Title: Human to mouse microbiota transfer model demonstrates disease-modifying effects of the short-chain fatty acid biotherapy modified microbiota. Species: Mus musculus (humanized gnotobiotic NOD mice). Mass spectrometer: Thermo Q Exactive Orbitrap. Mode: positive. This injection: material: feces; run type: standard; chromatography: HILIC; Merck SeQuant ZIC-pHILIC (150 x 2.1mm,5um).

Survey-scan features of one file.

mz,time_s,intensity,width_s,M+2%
219.0803,301,7.9e5,7,-
202.1444,301,7.0e5,5,-
177.1126,301,6.6e5,7,-
235.1181,301,6.3e5,6,-
125.0963,301,6.3e5,9,-
133.0862,301,5.9e5,9,-
195.1233,302,2.0e7,20,2
231.1132,302,1.4e7,20,2
212.1498,302,2.6e6,20,5
144.0659,302,2.2e6,18,19
189.1028,302,1.2e6,20,-
205.0477,302,1.2e6,14,-
373.2337,304,5.7e6,57,4
170.1181,304,6.3e5,23,-
297.1198,309,2.8e6,25,-
165.0776,310,1.2e6,28,-
238.1443,311,2.2e6,36,-
264.0983,318,3.6e6,26,-
219.1534,323,6.2e5,8,-
114.0915,324,2.3e6,33,-
219.0722,324,7.0e5,5,-
196.0976,329,7.0e5,31,-
437.2188,332,1.1e6,19,-
257.0560,332,7.1e5,26,-
159.0682,333,1.5e6,39,-
219.1131,334,2.4e8,30,-
160.0760,334,4.2e7,28,-
296.1356,334,3.0e6,27,-
435.2033,334,2.8e6,31,-
257.0691,334,1.0e6,15,-
115.0543,334,8.9e5,25,-
132.0810,334,8.0e5,28,-
161.0793,337,5.0e6,29,-
221.1195,337,2.5e6,28,-
241.0951,337,2.5e6,23,-
219.0910,337,2.0e6,26,-
219.1310,337,1.6e6,19,-
219.0779,337,1.5e6,10,-
201.1027,337,1.2e6,26,-
219.1419,337,1.0e6,21,-
236.1396,337,6.8e5,29,-
202.0868,338,3.8e6,29,-
100.0758,338,2.1e6,65,-
219.1354,339,1.9e6,26,-
436.2065,339,8.0e5,33,-
219.0721,339,7.8e5,12,-
177.1028,339,6.3e5,28,-
138.0552,344,2.2e6,23,-
151.0968,350,5.6e6,34,-
168.1235,350,2.5e6,31,-
115.0504,366,1.4e6,34,-
453.3443,392,2.7e7,882,4
227.1758,392,2.0e7,51,-
679.5117,392,9.7e6,62,10
470.3707,392,4.4e6,215,-
144.9825,392,4.1e6,92,-
146.9806,392,1.9e6,103,-
188.0936,392,1.6e6,38,-
696.5387,392,9.8e5,79,15
296.1356,393,8.5e5,17,-
239.1394,398,2.0e6,22,-
435.2033,402,2.4e6,16,-
217.1076,404,7.9e5,32,-
206.1393,404,7.2e5,9,-
100.0758,404,6.1e5,7,-
283.1040,405,6.2e6,9,2
151.0618,405,4.8e6,8,-
235.1081,405,2.4e6,22,-
257.0560,405,1.8e6,6,-
233.0595,405,6.7e5,6,-
203.0490,407,8.0e5,8,-
413.2887,407,6.9e5,8,-
260.1858,407,6.5e5,7,-
157.0355,408,3.9e7,8,9
134.0814,408,9.7e5,8,-
120.0480,409,2.5e6,10,5
212.9932,409,7.9e5,8,-
135.1018,410,1.3e6,8,-
101.0033,410,1.0e6,8,-
331.2545,412,6.9e5,47,-
123.0555,413,2.7e8,9,-
219.1133,413,2.9e6,4,-
124.0526,413,1.6e6,9,-
276.7284,413,1.3e6,55,-
123.0629,415,1.6e6,9,-
123.0433,415,8.5e5,9,-
243.0804,416,6.4e5,14,-
123.0734,417,1.1e6,10,-
231.1130,418,2.8e6,11,-
124.0970,419,2.5e6,9,-
341.7644,419,9.9e5,49,-
188.1287,420,9.2e5,11,-
107.0704,421,1.8e6,9,-
170.1178,421,1.0e6,15,-
95.0601,422,2.2e6,5,-
205.0647,422,5.9e5,22,-
453.3771,424,6.4e5,6,-
282.0043,425,1.2e6,8,-
154.1482,425,8.3e5,13,-
154.0490,425,7.9e5,13,-
